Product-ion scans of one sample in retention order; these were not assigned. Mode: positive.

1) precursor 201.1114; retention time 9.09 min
    mz=183.0692 y=100
    mz=129.0662 y=89
    mz=111.0415 y=25
    mz=169.0326 y=9
    mz=147.0450 y=6
    mz=173.1367 y=5
    mz=155.1310 y=5
    mz=101.0990 y=4
    mz=157.1204 y=3
    mz=184.1638 y=3

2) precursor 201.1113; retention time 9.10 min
    mz=183.1161 y=100
    mz=129.0646 y=88
    mz=111.0837 y=28
    mz=169.1198 y=9
    mz=155.0537 y=8
    mz=147.1251 y=7
    mz=173.0706 y=5
    mz=101.0866 y=5
    mz=171.1160 y=4
    mz=184.1789 y=2

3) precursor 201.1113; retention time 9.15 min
    mz=183.0643 y=100
    mz=129.0459 y=82
    mz=111.0816 y=25
    mz=169.0554 y=9
    mz=155.1102 y=6
    mz=173.0300 y=5
    mz=147.0108 y=5
    mz=171.0012 y=4
    mz=157.1186 y=3
    mz=165.0360 y=3

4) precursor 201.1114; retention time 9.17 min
    mz=183.1655 y=100
    mz=129.0579 y=84
    mz=111.1177 y=27
    mz=147.1064 y=9
    mz=169.0627 y=9
    mz=155.0124 y=6
    mz=171.0961 y=5
    mz=173.1272 y=5
    mz=153.1370 y=3
    mz=184.0894 y=2

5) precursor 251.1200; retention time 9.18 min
    mz=222.9955 y=100
    mz=219.0162 y=21
    mz=233.1558 y=15
    mz=204.9603 y=8
    mz=207.1330 y=6
    mz=209.0495 y=5
    mz=190.9468 y=4
    mz=221.1533 y=3
    mz=215.2064 y=2
    mz=167.0785 y=2

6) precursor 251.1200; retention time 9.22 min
    mz=222.9795 y=100
    mz=218.9753 y=22
    mz=233.0996 y=16
    mz=204.9423 y=8
    mz=191.0413 y=8
    mz=206.9724 y=5
    mz=208.9695 y=4
    mz=237.0636 y=2
    mz=175.0507 y=2
    mz=194.9312 y=2

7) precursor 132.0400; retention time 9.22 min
    mz=89.0131 y=100
    mz=99.9393 y=17
    mz=104.1113 y=10
    mz=114.0945 y=6
    mz=87.0136 y=5
    mz=105.1287 y=4
    mz=102.0996 y=3
    mz=101.0421 y=2
    mz=113.1456 y=2

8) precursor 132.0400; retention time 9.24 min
    mz=88.9874 y=100
    mz=86.1167 y=77
    mz=88.0772 y=10
    mz=105.1253 y=7
    mz=100.0349 y=7
    mz=87.0020 y=6
    mz=104.1384 y=5
    mz=90.1254 y=5
    mz=101.0829 y=2
    mz=85.0802 y=1

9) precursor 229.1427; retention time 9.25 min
    mz=211.1124 y=100
    mz=147.0684 y=46
    mz=129.1007 y=36
    mz=193.1197 y=11
    mz=197.0177 y=8
    mz=111.0667 y=8
    mz=83.1146 y=6
    mz=141.1096 y=5
    mz=183.0304 y=3
    mz=201.0461 y=3

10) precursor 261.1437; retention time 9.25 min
    mz=244.1640 y=100
    mz=243.1714 y=31
    mz=198.1270 y=27
    mz=229.0820 y=8
    mz=130.0896 y=6
    mz=215.1461 y=5
    mz=225.1631 y=3
    mz=148.0674 y=2
    mz=217.0725 y=2
    mz=149.0302 y=2

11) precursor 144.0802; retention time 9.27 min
    mz=127.0798 y=100
    mz=112.1197 y=65
    mz=98.1150 y=40
    mz=99.0729 y=30
    mz=101.0638 y=24
    mz=126.0782 y=19
    mz=113.1521 y=11
    mz=115.0353 y=11
    mz=117.0800 y=8
    mz=100.0637 y=8

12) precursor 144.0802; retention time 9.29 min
    mz=127.0157 y=100
    mz=112.1031 y=47
    mz=99.0165 y=23
    mz=101.0053 y=22
    mz=126.1229 y=16
    mz=116.1165 y=11
    mz=115.0073 y=11
    mz=117.0204 y=8
    mz=102.0094 y=7
    mz=100.0008 y=7

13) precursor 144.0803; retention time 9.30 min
    mz=127.0496 y=100
    mz=112.1087 y=41
    mz=126.1442 y=15
    mz=100.9726 y=15
    mz=84.1020 y=12
    mz=116.1267 y=9
    mz=117.0905 y=8
    mz=115.0421 y=6
    mz=88.0262 y=5
    mz=113.0377 y=5

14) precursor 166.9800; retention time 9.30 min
    mz=134.9733 y=100
    mz=149.0349 y=19
    mz=139.0809 y=15
    mz=127.0139 y=14
    mz=121.1012 y=7
    mz=120.0729 y=6
    mz=136.9945 y=4
    mz=107.0768 y=3
    mz=105.1288 y=3
    mz=123.1244 y=2

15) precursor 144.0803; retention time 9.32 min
    mz=127.0641 y=100
    mz=112.1113 y=35
    mz=99.1139 y=30
    mz=98.1091 y=24
    mz=101.0499 y=15
    mz=126.0636 y=14
    mz=115.0845 y=9
    mz=99.9843 y=6
    mz=85.0962 y=6
    mz=112.9823 y=4

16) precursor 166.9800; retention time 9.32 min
    mz=134.9831 y=100
    mz=149.0498 y=21
    mz=139.0594 y=18
    mz=127.0043 y=17
    mz=121.1139 y=8
    mz=120.1263 y=7
    mz=136.9929 y=6
    mz=105.0711 y=3
    mz=122.9690 y=3
    mz=107.0678 y=2

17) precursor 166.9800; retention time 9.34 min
    mz=134.9963 y=100
    mz=149.0257 y=35
    mz=139.0319 y=24
    mz=127.0164 y=23
    mz=121.1151 y=12
    mz=120.1370 y=8
    mz=136.9692 y=7
    mz=105.1253 y=6
    mz=125.1450 y=4
    mz=123.1595 y=4

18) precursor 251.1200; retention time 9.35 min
    mz=222.9823 y=100
    mz=204.9414 y=20
    mz=218.9424 y=18
    mz=233.0706 y=13
    mz=147.0683 y=7
    mz=206.9953 y=6
    mz=190.9627 y=5
    mz=217.0303 y=4
    mz=208.9754 y=3
    mz=237.0071 y=3

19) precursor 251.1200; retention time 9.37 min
    mz=223.0171 y=100
    mz=219.0099 y=21
    mz=205.0026 y=17
    mz=233.1332 y=17
    mz=207.0388 y=7
    mz=190.9668 y=6
    mz=147.1215 y=5
    mz=209.0193 y=4
    mz=237.0342 y=3
    mz=217.1342 y=3

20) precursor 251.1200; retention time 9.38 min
    mz=223.0205 y=100
    mz=218.9781 y=18
    mz=233.1474 y=12
    mz=205.0354 y=10
    mz=190.9879 y=5
    mz=207.0464 y=4
    mz=209.0142 y=3
    mz=237.0227 y=2
    mz=206.2199 y=2
    mz=147.1305 y=2

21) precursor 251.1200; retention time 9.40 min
    mz=222.9893 y=100
    mz=218.9715 y=20
    mz=233.1235 y=11
    mz=206.9997 y=9
    mz=204.9669 y=8
    mz=190.9642 y=7
    mz=209.0102 y=4
    mz=206.0773 y=2
    mz=166.1264 y=2
    mz=237.0480 y=2

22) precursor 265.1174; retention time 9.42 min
    mz=247.2086 y=100
    mz=129.1358 y=29
    mz=147.1342 y=14
    mz=219.1685 y=11
    mz=136.1468 y=7
    mz=237.0708 y=3
    mz=220.1572 y=3
    mz=223.1038 y=3
    mz=221.0699 y=2
    mz=249.0593 y=1

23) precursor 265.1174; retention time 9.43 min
    mz=130.1201 y=100
    mz=247.2037 y=54
    mz=147.1395 y=7
    mz=219.1320 y=6
    mz=136.1405 y=3
    mz=223.0651 y=2
    mz=220.1381 y=1
    mz=237.0657 y=1

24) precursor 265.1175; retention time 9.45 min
    mz=248.2702 y=100
    mz=130.0706 y=47
    mz=247.1609 y=30
    mz=129.1368 y=9
    mz=147.1098 y=4
    mz=219.1091 y=3
    mz=136.1263 y=2
    mz=237.0798 y=1
    mz=84.1048 y=1
    mz=101.1310 y=1

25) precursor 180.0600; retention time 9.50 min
    mz=105.0831 y=100
    mz=162.1012 y=31
    mz=152.0709 y=14
    mz=134.1348 y=5
    mz=151.0566 y=2
    mz=135.1203 y=2
    mz=124.1600 y=1
    mz=163.2038 y=1
    mz=137.1237 y=1
    mz=149.1070 y=1

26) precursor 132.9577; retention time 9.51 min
    mz=88.9370 y=100
    mz=101.0004 y=69
    mz=105.0788 y=20
    mz=87.1195 y=14
    mz=86.1092 y=10
    mz=88.0201 y=8
    mz=90.0589 y=6
    mz=115.1048 y=5
    mz=91.1235 y=3
    mz=97.0610 y=3

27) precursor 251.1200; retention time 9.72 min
    mz=223.0457 y=100
    mz=219.0193 y=15
    mz=233.1306 y=12
    mz=204.9607 y=5
    mz=190.9970 y=5
    mz=209.0228 y=4
    mz=207.0227 y=4
    mz=237.0634 y=1
    mz=215.1987 y=1

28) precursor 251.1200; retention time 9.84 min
    mz=222.9857 y=100
    mz=218.9991 y=15
    mz=233.1276 y=10
    mz=205.0060 y=6
    mz=207.0130 y=6
    mz=190.9774 y=5
    mz=209.0295 y=4
    mz=236.9658 y=2
    mz=223.9502 y=1
    mz=215.1123 y=1

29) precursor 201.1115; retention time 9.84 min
    mz=183.0960 y=100
    mz=129.0335 y=83
    mz=111.0821 y=23
    mz=169.0152 y=15
    mz=185.0581 y=7
    mz=147.0984 y=7
    mz=173.0388 y=6
    mz=155.0939 y=4
    mz=171.0099 y=3
    mz=159.1778 y=3

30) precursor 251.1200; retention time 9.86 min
    mz=223.0374 y=100
    mz=219.0485 y=15
    mz=233.1430 y=10
    mz=207.1465 y=6
    mz=191.0112 y=6
    mz=209.1053 y=5
    mz=205.1096 y=4
    mz=237.0533 y=2
    mz=175.0194 y=1
    mz=193.0932 y=1

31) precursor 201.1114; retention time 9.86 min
    mz=183.0837 y=100
    mz=129.0718 y=89
    mz=111.1122 y=25
    mz=169.0316 y=12
    mz=147.0463 y=6
    mz=173.0824 y=6
    mz=155.0901 y=5
    mz=101.0985 y=5
    mz=171.0616 y=4
    mz=185.0729 y=3

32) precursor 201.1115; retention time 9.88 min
    mz=183.0616 y=100
    mz=129.0520 y=84
    mz=111.0813 y=28
    mz=169.0444 y=12
    mz=147.0430 y=8
    mz=155.0786 y=6
    mz=173.1635 y=6
    mz=170.9900 y=5
    mz=157.1622 y=3
    mz=164.9971 y=2

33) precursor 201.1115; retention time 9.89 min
    mz=183.0913 y=100
    mz=129.0830 y=90
    mz=111.0953 y=27
    mz=169.0323 y=10
    mz=173.0909 y=7
    mz=147.0786 y=6
    mz=155.0830 y=6
    mz=101.1328 y=4
    mz=171.0020 y=3
    mz=157.0030 y=3

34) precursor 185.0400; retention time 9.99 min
    mz=139.0801 y=100
    mz=167.0171 y=47
    mz=125.0849 y=11
    mz=143.0530 y=2
    mz=153.0576 y=1
    mz=157.1177 y=1
    mz=123.1033 y=1

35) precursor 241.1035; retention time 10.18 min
    mz=209.0878 y=100
    mz=223.1441 y=91
    mz=213.1317 y=31
    mz=181.1294 y=26
    mz=222.1211 y=25
    mz=195.1460 y=21
    mz=197.0753 y=19
    mz=205.1950 y=16
    mz=211.0174 y=16
    mz=131.1608 y=16

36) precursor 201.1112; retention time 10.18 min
    mz=183.0919 y=100
    mz=129.0757 y=90
    mz=111.0874 y=27
    mz=169.0167 y=13
    mz=173.0697 y=9
    mz=147.1887 y=6
    mz=170.9851 y=5
    mz=156.9990 y=5
    mz=155.1615 y=5
    mz=101.0719 y=4

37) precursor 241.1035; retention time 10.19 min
    mz=223.1016 y=100
    mz=209.0647 y=78
    mz=180.0460 y=70
    mz=222.1074 y=63
    mz=194.0365 y=44
    mz=181.0562 y=42
    mz=213.0488 y=34
    mz=196.9758 y=31
    mz=179.0803 y=25
    mz=195.0677 y=24

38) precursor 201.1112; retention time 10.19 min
    mz=183.0917 y=100
    mz=129.0532 y=87
    mz=111.0707 y=26
    mz=169.0221 y=11
    mz=173.0999 y=9
    mz=147.0567 y=5
    mz=155.0160 y=4
    mz=171.1169 y=4
    mz=145.1547 y=3
    mz=157.0807 y=3

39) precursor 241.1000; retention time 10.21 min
    mz=180.1077 y=100
    mz=222.1248 y=97
    mz=223.1096 y=64
    mz=194.0695 y=61
    mz=181.1056 y=47
    mz=179.1363 y=37
    mz=195.1091 y=31
    mz=197.0531 y=26
    mz=209.0563 y=18
    mz=193.0743 y=14

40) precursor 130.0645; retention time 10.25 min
    mz=84.0751 y=100
    mz=74.0762 y=37
    mz=102.1187 y=34
    mz=112.1157 y=23
    mz=103.1110 y=19
    mz=87.0435 y=14
    mz=113.0993 y=9
    mz=86.1231 y=8
    mz=98.0906 y=8
    mz=85.1132 y=8

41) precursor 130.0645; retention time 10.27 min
    mz=84.0930 y=100
    mz=102.1298 y=24
    mz=112.1293 y=22
    mz=113.1532 y=17
    mz=87.0919 y=10
    mz=85.0823 y=8
    mz=103.1055 y=7
    mz=101.1337 y=6
    mz=89.0600 y=3
    mz=82.1001 y=1

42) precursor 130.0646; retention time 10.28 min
    mz=113.1515 y=100
    mz=87.0451 y=73
    mz=99.0517 y=30
    mz=86.0992 y=28
    mz=75.1077 y=13
    mz=97.0969 y=7
    mz=68.0724 y=5
    mz=101.0700 y=4
    mz=67.0345 y=4

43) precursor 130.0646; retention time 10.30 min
    mz=84.0922 y=100
    mz=74.1074 y=58
    mz=102.1116 y=37
    mz=87.0717 y=21
    mz=99.1360 y=17
    mz=85.1121 y=11
    mz=55.9714 y=3
    mz=101.1004 y=3
    mz=69.0570 y=2
    mz=94.0499 y=1

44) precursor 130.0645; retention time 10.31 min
    mz=84.0959 y=100
    mz=74.0979 y=42
    mz=102.1156 y=36
    mz=87.0705 y=17
    mz=113.1483 y=15
    mz=88.0847 y=14
    mz=112.1031 y=14
    mz=98.0908 y=14
    mz=85.1104 y=10
    mz=86.0842 y=7

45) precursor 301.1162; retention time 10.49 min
    mz=283.1453 y=100
    mz=255.1831 y=64
    mz=257.1843 y=19
    mz=241.1714 y=4
    mz=283.7848 y=4

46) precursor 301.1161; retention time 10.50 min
    mz=283.1771 y=100
    mz=255.2068 y=64
    mz=257.2064 y=20
    mz=283.7773 y=4
    mz=241.1956 y=3

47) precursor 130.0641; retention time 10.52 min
    mz=84.0587 y=100
    mz=102.1168 y=35
    mz=88.1179 y=12
    mz=113.0935 y=12
    mz=87.0087 y=10
    mz=86.0478 y=10
    mz=85.0464 y=9
    mz=98.1284 y=7
    mz=101.1228 y=3
    mz=56.0445 y=2

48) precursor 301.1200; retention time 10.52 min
    mz=283.1846 y=100
    mz=255.2103 y=65
    mz=257.2011 y=21
    mz=241.1776 y=2

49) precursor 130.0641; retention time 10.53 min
    mz=84.0613 y=100
    mz=113.0646 y=19
    mz=86.0922 y=9
    mz=87.0047 y=8
    mz=89.0053 y=6
    mz=84.9880 y=5
    mz=100.0743 y=3
    mz=57.0861 y=3
    mz=102.8927 y=2
    mz=71.0178 y=2

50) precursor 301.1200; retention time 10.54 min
    mz=283.1745 y=100
    mz=255.1722 y=69
    mz=257.1918 y=23
    mz=283.7914 y=4
    mz=255.8000 y=3
    mz=241.1409 y=2
    mz=269.1543 y=1

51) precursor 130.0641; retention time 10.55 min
    mz=102.1294 y=100
    mz=87.0223 y=84
    mz=88.0930 y=57
    mz=58.0600 y=53
    mz=74.0582 y=52
    mz=113.1399 y=39
    mz=70.0770 y=23
    mz=114.1387 y=15
    mz=69.0343 y=10

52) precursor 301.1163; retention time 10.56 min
    mz=283.1651 y=100
    mz=255.1740 y=77
    mz=257.1898 y=26
    mz=269.0897 y=2
    mz=241.1409 y=2
    mz=245.1329 y=1

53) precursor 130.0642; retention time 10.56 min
    mz=102.0187 y=100
    mz=98.0672 y=30
    mz=87.1232 y=30
    mz=86.0881 y=14
    mz=117.1281 y=13
    mz=83.0100 y=10
    mz=111.0297 y=5

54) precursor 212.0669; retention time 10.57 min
    mz=194.1189 y=100
    mz=181.1741 y=80
    mz=168.1491 y=33
    mz=184.0767 y=30
    mz=195.2163 y=22
    mz=193.1344 y=17
    mz=180.1027 y=14
    mz=183.1512 y=12
    mz=169.1353 y=10
    mz=166.1295 y=10

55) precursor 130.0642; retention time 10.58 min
    mz=84.0876 y=100
    mz=87.0839 y=38
    mz=112.0632 y=23
    mz=86.0604 y=19
    mz=112.9835 y=10
    mz=91.0902 y=8
    mz=85.0419 y=5
    mz=102.1252 y=5
    mz=121.0749 y=3
    mz=75.0546 y=2

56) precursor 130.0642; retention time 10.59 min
    mz=87.1158 y=100
    mz=113.1528 y=95
    mz=88.9839 y=28
    mz=109.9674 y=13
    mz=71.0825 y=12
    mz=85.0640 y=11

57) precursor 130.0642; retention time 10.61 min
    mz=84.0761 y=100
    mz=102.0643 y=48
    mz=112.1202 y=27
    mz=113.1398 y=21
    mz=87.0683 y=18
    mz=88.1121 y=17
    mz=74.0979 y=7
    mz=99.1211 y=4

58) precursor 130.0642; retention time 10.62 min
    mz=102.1211 y=100
    mz=87.0645 y=55
    mz=88.0599 y=36
    mz=84.9986 y=31
    mz=99.0862 y=31
    mz=98.0538 y=28
    mz=101.0953 y=15
    mz=55.9091 y=13
    mz=100.1058 y=8
    mz=121.0985 y=4

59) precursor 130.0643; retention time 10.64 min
    mz=84.0851 y=100
    mz=102.1085 y=45
    mz=87.0213 y=22
    mz=113.1115 y=17
    mz=85.0919 y=16
    mz=88.0796 y=12
    mz=74.0073 y=8
    mz=99.1371 y=6
    mz=71.0818 y=3
    mz=101.0267 y=3

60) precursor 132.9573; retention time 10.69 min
    mz=105.0992 y=100
    mz=101.0497 y=94
    mz=89.0114 y=87
    mz=87.0713 y=12
    mz=91.0923 y=5
    mz=115.1186 y=4
    mz=90.0559 y=4
    mz=119.1495 y=3
    mz=100.1111 y=2

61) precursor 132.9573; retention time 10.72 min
    mz=105.0936 y=100
    mz=88.9976 y=83
    mz=101.0453 y=61
    mz=87.0312 y=6
    mz=88.0851 y=6
    mz=91.1151 y=4
    mz=103.1374 y=2
    mz=119.0737 y=2
    mz=90.0659 y=2
    mz=115.0688 y=1

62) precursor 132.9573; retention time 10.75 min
    mz=105.1111 y=100
    mz=88.9547 y=84
    mz=101.0041 y=78
    mz=91.1033 y=7
    mz=86.1096 y=6
    mz=90.0435 y=3
    mz=119.1014 y=3
    mz=106.0957 y=2
    mz=97.0350 y=2
    mz=73.0486 y=1

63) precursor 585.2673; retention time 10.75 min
    mz=568.9062 y=100
    mz=285.9932 y=75
    mz=568.0043 y=60
    mz=287.8610 y=38
    mz=300.3409 y=35
    mz=550.3923 y=24
    mz=282.8244 y=23
    mz=268.0238 y=17
    mz=285.2886 y=12
    mz=524.4113 y=8

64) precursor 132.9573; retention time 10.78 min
    mz=105.1199 y=100
    mz=101.0503 y=89
    mz=89.0398 y=80
    mz=90.0706 y=3
    mz=115.1431 y=2
    mz=116.0339 y=1
    mz=119.1433 y=1
    mz=117.0579 y=1

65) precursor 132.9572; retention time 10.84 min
    mz=105.0836 y=100
    mz=101.0345 y=73
    mz=88.9537 y=70
    mz=93.1055 y=7
    mz=91.1077 y=6
    mz=88.0619 y=6
    mz=86.0653 y=5
    mz=115.1068 y=3
    mz=103.0186 y=2
    mz=119.0846 y=2

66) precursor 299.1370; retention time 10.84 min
    mz=271.2309 y=100
    mz=284.1865 y=24
    mz=282.2125 y=17
    mz=254.2057 y=17
    mz=240.1825 y=17
    mz=239.1861 y=13
    mz=257.1974 y=12
    mz=255.2305 y=11
    mz=226.1754 y=9
    mz=238.1881 y=7

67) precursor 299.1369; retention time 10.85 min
    mz=271.2097 y=100
    mz=284.1686 y=25
    mz=254.1803 y=17
    mz=282.1647 y=16
    mz=240.1635 y=16
    mz=239.1799 y=14
    mz=257.1996 y=12
    mz=272.2070 y=9
    mz=255.1946 y=9
    mz=226.1403 y=8

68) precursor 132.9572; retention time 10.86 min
    mz=105.0803 y=100
    mz=101.0150 y=81
    mz=88.9680 y=71
    mz=91.1119 y=8
    mz=88.0844 y=7
    mz=87.0700 y=6
    mz=106.0871 y=4
    mz=93.1250 y=3
    mz=118.9500 y=2
    mz=115.1406 y=2

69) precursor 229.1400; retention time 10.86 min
    mz=211.0851 y=100
    mz=147.0510 y=39
    mz=129.0659 y=30
    mz=193.0878 y=14
    mz=197.0835 y=12
    mz=201.0904 y=7
    mz=169.0793 y=7
    mz=187.0872 y=6
    mz=111.0876 y=6
    mz=183.1291 y=6

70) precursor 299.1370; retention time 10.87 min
    mz=271.2493 y=100
    mz=284.2317 y=26
    mz=240.2233 y=17
    mz=254.2256 y=17
    mz=282.2399 y=16
    mz=239.2077 y=15
    mz=257.2384 y=13
    mz=255.2408 y=11
    mz=272.2665 y=11
    mz=226.1742 y=8

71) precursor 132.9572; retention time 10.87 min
    mz=105.0786 y=100
    mz=101.0229 y=69
    mz=88.9907 y=63
    mz=87.1082 y=8
    mz=88.0757 y=6
    mz=91.0518 y=5
    mz=90.0960 y=2
    mz=103.0891 y=2
    mz=119.0236 y=2

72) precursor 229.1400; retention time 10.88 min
    mz=211.1408 y=100
    mz=147.0492 y=39
    mz=129.0694 y=33
    mz=197.1339 y=12
    mz=193.2068 y=10
    mz=111.1013 y=8
    mz=169.1068 y=7
    mz=201.0976 y=7
    mz=183.0528 y=6
    mz=187.0355 y=6

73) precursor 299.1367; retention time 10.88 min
    mz=271.2157 y=100
    mz=284.1733 y=28
    mz=240.1465 y=18
    mz=254.1615 y=18
    mz=282.1911 y=17
    mz=239.1445 y=16
    mz=257.1410 y=15
    mz=272.1781 y=14
    mz=255.1987 y=14
    mz=226.1312 y=11

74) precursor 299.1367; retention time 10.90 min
    mz=271.2385 y=100
    mz=284.2316 y=30
    mz=240.2061 y=18
    mz=282.2131 y=17
    mz=239.1953 y=16
    mz=257.2139 y=16
    mz=254.2215 y=16
    mz=255.2487 y=15
    mz=272.2131 y=14
    mz=226.1583 y=10

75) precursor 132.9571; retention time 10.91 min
    mz=105.1005 y=100
    mz=88.9858 y=62
    mz=101.0340 y=55
    mz=90.0551 y=2

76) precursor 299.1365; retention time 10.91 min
    mz=271.2147 y=100
    mz=284.2055 y=29
    mz=240.2139 y=24
    mz=239.2315 y=19
    mz=255.2359 y=17
    mz=282.2090 y=17
    mz=254.2097 y=16
    mz=257.2282 y=15
    mz=272.2392 y=14
    mz=226.1572 y=12

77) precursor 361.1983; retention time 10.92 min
    mz=343.3319 y=100
    mz=163.1560 y=64
    mz=325.3081 y=37
    mz=283.2574 y=30
    mz=307.3156 y=26
    mz=301.3122 y=26
    mz=313.2832 y=23
    mz=267.2470 y=22
    mz=265.2805 y=20
    mz=285.3129 y=18

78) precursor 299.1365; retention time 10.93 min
    mz=271.2063 y=100
    mz=284.1606 y=28
    mz=240.1473 y=25
    mz=239.1520 y=21
    mz=257.1581 y=19
    mz=255.1996 y=18
    mz=282.1720 y=17
    mz=254.1707 y=16
    mz=226.1579 y=14
    mz=272.1839 y=14

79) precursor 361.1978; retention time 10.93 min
    mz=343.3058 y=100
    mz=163.1179 y=72
    mz=325.2563 y=39
    mz=301.2929 y=37
    mz=283.2403 y=37
    mz=307.2820 y=29
    mz=313.2750 y=27
    mz=361.1948 y=25
    mz=265.2414 y=24
    mz=267.2505 y=23

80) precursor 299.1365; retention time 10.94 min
    mz=271.2246 y=100
    mz=284.1706 y=27
    mz=240.1454 y=26
    mz=239.1523 y=23
    mz=257.1909 y=22
    mz=255.2157 y=20
    mz=226.1492 y=16
    mz=254.1742 y=15
    mz=272.2088 y=15
    mz=282.1934 y=14

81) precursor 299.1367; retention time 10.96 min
    mz=271.1723 y=100
    mz=240.1604 y=30
    mz=284.1446 y=30
    mz=255.2274 y=30
    mz=239.1411 y=25
    mz=257.1820 y=25
    mz=226.1317 y=19
    mz=281.1934 y=17
    mz=272.1750 y=15
    mz=282.1645 y=14

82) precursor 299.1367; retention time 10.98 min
    mz=271.2306 y=100
    mz=255.2591 y=31
    mz=240.1826 y=30
    mz=239.1988 y=27
    mz=284.2048 y=26
    mz=257.2079 y=25
    mz=226.1591 y=21
    mz=281.2697 y=20
    mz=272.2200 y=15
    mz=282.2083 y=15

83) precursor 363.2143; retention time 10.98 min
    mz=327.3586 y=100
    mz=309.3272 y=63
    mz=345.3365 y=56
    mz=267.2897 y=29
    mz=297.3258 y=21
    mz=291.3130 y=19
    mz=269.3141 y=16
    mz=281.2925 y=16
    mz=121.1609 y=12
    mz=249.2636 y=8

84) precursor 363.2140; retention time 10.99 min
    mz=327.3048 y=100
    mz=345.2770 y=58
    mz=309.2818 y=56
    mz=267.2426 y=27
    mz=297.2806 y=23
    mz=291.2584 y=16
    mz=281.2641 y=16
    mz=269.2308 y=14
    mz=121.0971 y=12
    mz=279.2549 y=8

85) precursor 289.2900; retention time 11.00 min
    mz=106.0813 y=100
    mz=88.0841 y=22
    mz=107.1045 y=12
    mz=271.3173 y=5
    mz=89.0948 y=3
    mz=102.1163 y=1

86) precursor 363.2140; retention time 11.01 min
    mz=327.3361 y=100
    mz=309.3319 y=65
    mz=345.3161 y=58
    mz=267.3055 y=30
    mz=297.3050 y=22
    mz=281.3139 y=18
    mz=291.3022 y=18
    mz=269.2784 y=16
    mz=121.1355 y=12
    mz=279.2803 y=9

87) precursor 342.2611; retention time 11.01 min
    mz=283.2648 y=100
    mz=181.1351 y=27
    mz=163.1483 y=18
    mz=199.2203 y=4
    mz=324.2898 y=3
    mz=157.0170 y=3
    mz=121.0948 y=3
    mz=144.1804 y=2
    mz=325.2389 y=2
    mz=111.1012 y=1

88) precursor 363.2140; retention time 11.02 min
    mz=327.3151 y=100
    mz=309.2973 y=64
    mz=345.3077 y=57
    mz=267.2923 y=30
    mz=297.2636 y=22
    mz=281.2644 y=18
    mz=291.2766 y=17
    mz=269.2893 y=16
    mz=121.0961 y=12
    mz=279.2924 y=9

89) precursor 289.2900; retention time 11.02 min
    mz=106.1335 y=100
    mz=107.1079 y=7
    mz=89.1236 y=2

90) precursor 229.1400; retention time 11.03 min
    mz=211.1425 y=100
    mz=147.0504 y=48
    mz=129.0971 y=39
    mz=197.1705 y=17
    mz=193.1624 y=15
    mz=201.0637 y=10
    mz=144.0862 y=9
    mz=183.1497 y=8
    mz=187.1637 y=7
    mz=194.2188 y=6

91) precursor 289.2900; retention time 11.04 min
    mz=106.1021 y=100
    mz=88.0973 y=25
    mz=107.0723 y=9
    mz=271.3227 y=7
    mz=89.0990 y=2

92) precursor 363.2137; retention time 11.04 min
    mz=327.2669 y=100
    mz=309.2601 y=63
    mz=345.2545 y=53
    mz=267.2279 y=31
    mz=297.2722 y=20
    mz=281.2347 y=17
    mz=269.2110 y=13
    mz=121.0766 y=12
    mz=241.1974 y=8
    mz=249.2126 y=8

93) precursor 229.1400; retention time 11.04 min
    mz=211.1334 y=100
    mz=147.1063 y=42
    mz=129.1051 y=34
    mz=197.1465 y=15
    mz=212.1775 y=14
    mz=193.1550 y=12
    mz=111.1020 y=7
    mz=201.0939 y=7
    mz=144.0939 y=7
    mz=194.2303 y=6

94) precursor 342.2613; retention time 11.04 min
    mz=283.2910 y=100
    mz=181.1881 y=22
    mz=163.1717 y=14
    mz=324.3071 y=4
    mz=144.1250 y=3
    mz=199.1943 y=3
    mz=325.3185 y=3
    mz=157.0900 y=2
    mz=282.3517 y=2
    mz=314.2356 y=1

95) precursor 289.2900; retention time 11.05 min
    mz=106.1266 y=100
    mz=88.1029 y=27
    mz=107.0803 y=10
    mz=271.3290 y=8
    mz=89.1163 y=3

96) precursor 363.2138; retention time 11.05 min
    mz=327.2991 y=100
    mz=309.2543 y=57
    mz=345.2572 y=52
    mz=267.2343 y=28
    mz=297.2635 y=23
    mz=281.2513 y=15
    mz=291.2464 y=15
    mz=269.2503 y=15
    mz=121.0866 y=12
    mz=241.1738 y=9

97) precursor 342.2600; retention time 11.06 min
    mz=283.2477 y=100
    mz=181.1217 y=23
    mz=163.1537 y=10
    mz=324.1815 y=7
    mz=283.9184 y=3
    mz=144.1207 y=3
    mz=310.3505 y=3
    mz=325.2499 y=3
    mz=199.2203 y=2
    mz=314.2561 y=2

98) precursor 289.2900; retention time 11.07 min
    mz=106.1215 y=100
    mz=88.1048 y=28
    mz=270.3219 y=25
    mz=107.1039 y=12
    mz=89.1055 y=3

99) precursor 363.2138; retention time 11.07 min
    mz=327.3339 y=100
    mz=345.3353 y=61
    mz=309.3149 y=59
    mz=267.2801 y=28
    mz=297.2940 y=21
    mz=291.2777 y=18
    mz=281.2812 y=17
    mz=269.2870 y=15
    mz=121.1272 y=10
    mz=241.2240 y=8

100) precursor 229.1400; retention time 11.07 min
    mz=211.1225 y=100
    mz=147.0218 y=47
    mz=129.0910 y=33
    mz=193.1976 y=14
    mz=212.1944 y=13
    mz=197.1462 y=9
    mz=183.2285 y=8
    mz=201.1864 y=7
    mz=173.1423 y=7
    mz=141.1168 y=6

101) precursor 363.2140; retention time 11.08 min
    mz=327.3342 y=100
    mz=309.3169 y=65
    mz=345.2868 y=57
    mz=267.2721 y=26
    mz=297.2780 y=21
    mz=291.2974 y=17
    mz=281.2736 y=17
    mz=269.2709 y=13
    mz=121.1220 y=11
    mz=241.2288 y=8

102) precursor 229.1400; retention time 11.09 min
    mz=211.1291 y=100
    mz=147.0132 y=49
    mz=129.0746 y=29
    mz=212.1742 y=12
    mz=193.1054 y=11
    mz=201.0612 y=10
    mz=197.0790 y=9
    mz=194.1449 y=8
    mz=187.1164 y=7
    mz=111.1196 y=6

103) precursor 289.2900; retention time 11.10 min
    mz=106.1334 y=100
    mz=107.1330 y=13
    mz=103.1199 y=1

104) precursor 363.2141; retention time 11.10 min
    mz=327.3318 y=100
    mz=345.3369 y=67
    mz=309.3069 y=59
    mz=267.2641 y=25
    mz=297.2860 y=23
    mz=291.2684 y=19
    mz=281.2544 y=17
    mz=269.2706 y=16
    mz=121.1114 y=12
    mz=251.2117 y=9

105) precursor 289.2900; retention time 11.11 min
    mz=270.3410 y=100
    mz=106.1107 y=41
    mz=88.1155 y=20
    mz=102.1425 y=12
    mz=107.0896 y=5

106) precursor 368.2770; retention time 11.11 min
    mz=189.1453 y=100
    mz=207.1756 y=43
    mz=309.3801 y=19
    mz=133.1162 y=17
    mz=147.1123 y=13
    mz=123.1222 y=11
    mz=157.0379 y=10
    mz=165.1696 y=8
    mz=163.2118 y=8
    mz=119.0965 y=6

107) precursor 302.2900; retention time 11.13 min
    mz=285.2751 y=100
    mz=201.1790 y=67
    mz=132.1348 y=26
    mz=202.1718 y=25
    mz=183.1830 y=13
    mz=173.1866 y=9
    mz=104.1293 y=8
    mz=207.1750 y=6
    mz=228.2800 y=5
    mz=220.2242 y=3

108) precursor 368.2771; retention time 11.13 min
    mz=189.1340 y=100
    mz=207.1453 y=43
    mz=309.2896 y=18
    mz=133.1143 y=16
    mz=157.0275 y=12
    mz=147.1345 y=12
    mz=123.1378 y=11
    mz=165.1546 y=10
    mz=161.1610 y=7
    mz=109.1453 y=7

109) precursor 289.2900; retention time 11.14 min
    mz=270.3808 y=100
    mz=271.3773 y=42
    mz=106.1418 y=26
    mz=88.1246 y=16
    mz=102.1611 y=12
    mz=244.3813 y=8
    mz=107.1644 y=3
    mz=245.4470 y=3
    mz=226.2871 y=2
    mz=89.1548 y=2

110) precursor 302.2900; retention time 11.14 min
    mz=285.2517 y=100
    mz=201.1317 y=90
    mz=132.0927 y=43
    mz=202.1345 y=37
    mz=183.1120 y=21
    mz=104.0883 y=16
    mz=246.2256 y=16
    mz=173.1136 y=12
    mz=131.0968 y=8
    mz=228.2056 y=7

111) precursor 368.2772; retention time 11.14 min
    mz=189.1620 y=100
    mz=207.1668 y=42
    mz=133.1357 y=17
    mz=147.1086 y=13
    mz=123.1482 y=11
    mz=157.0611 y=11
    mz=165.1372 y=10
    mz=161.1391 y=7
    mz=351.2778 y=7
    mz=109.1096 y=7

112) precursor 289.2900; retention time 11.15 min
    mz=106.1045 y=100
    mz=88.0951 y=57
    mz=102.1230 y=52
    mz=107.1113 y=9
    mz=89.1165 y=6

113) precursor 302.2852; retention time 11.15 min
    mz=201.1453 y=100
    mz=285.2464 y=95
    mz=132.1306 y=76
    mz=202.1525 y=45
    mz=104.1129 y=25
    mz=183.1792 y=23
    mz=246.2858 y=18
    mz=173.1416 y=16
    mz=131.1470 y=15
    mz=158.1496 y=10

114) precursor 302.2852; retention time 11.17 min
    mz=201.1835 y=100
    mz=132.1089 y=81
    mz=285.2484 y=69
    mz=202.1667 y=43
    mz=104.1298 y=27
    mz=183.1735 y=21
    mz=131.1510 y=20
    mz=158.1601 y=11
    mz=103.0980 y=11
    mz=228.2416 y=10

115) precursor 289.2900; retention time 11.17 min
    mz=107.1420 y=100
    mz=272.1329 y=62
    mz=189.2428 y=11
    mz=257.1712 y=10
    mz=274.2771 y=5
    mz=275.7246 y=5
    mz=131.1612 y=5
    mz=132.0953 y=4
    mz=261.2427 y=4
    mz=253.2898 y=3

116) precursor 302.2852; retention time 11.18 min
    mz=201.1755 y=100
    mz=132.1405 y=94
    mz=285.2663 y=62
    mz=202.1733 y=45
    mz=104.1211 y=35
    mz=131.1011 y=22
    mz=183.1598 y=21
    mz=246.2956 y=19
    mz=173.1503 y=14
    mz=176.1599 y=13

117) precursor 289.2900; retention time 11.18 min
    mz=271.3360 y=100
    mz=88.1183 y=53
    mz=245.3026 y=7
    mz=107.1297 y=6
    mz=271.9987 y=4
    mz=118.1611 y=3
    mz=202.2406 y=2
    mz=189.2268 y=1
    mz=215.1989 y=1

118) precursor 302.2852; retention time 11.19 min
    mz=132.0645 y=100
    mz=201.1329 y=98
    mz=285.2181 y=48
    mz=202.1224 y=40
    mz=104.0806 y=37
    mz=131.0908 y=26
    mz=183.1111 y=22
    mz=158.1295 y=17
    mz=246.2712 y=15
    mz=173.1763 y=14

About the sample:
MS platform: LTQ Orbitrap Velos (Thermo Scientific)
Preparation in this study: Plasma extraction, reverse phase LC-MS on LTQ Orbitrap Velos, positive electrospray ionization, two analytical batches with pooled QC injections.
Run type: pooled QC
Study: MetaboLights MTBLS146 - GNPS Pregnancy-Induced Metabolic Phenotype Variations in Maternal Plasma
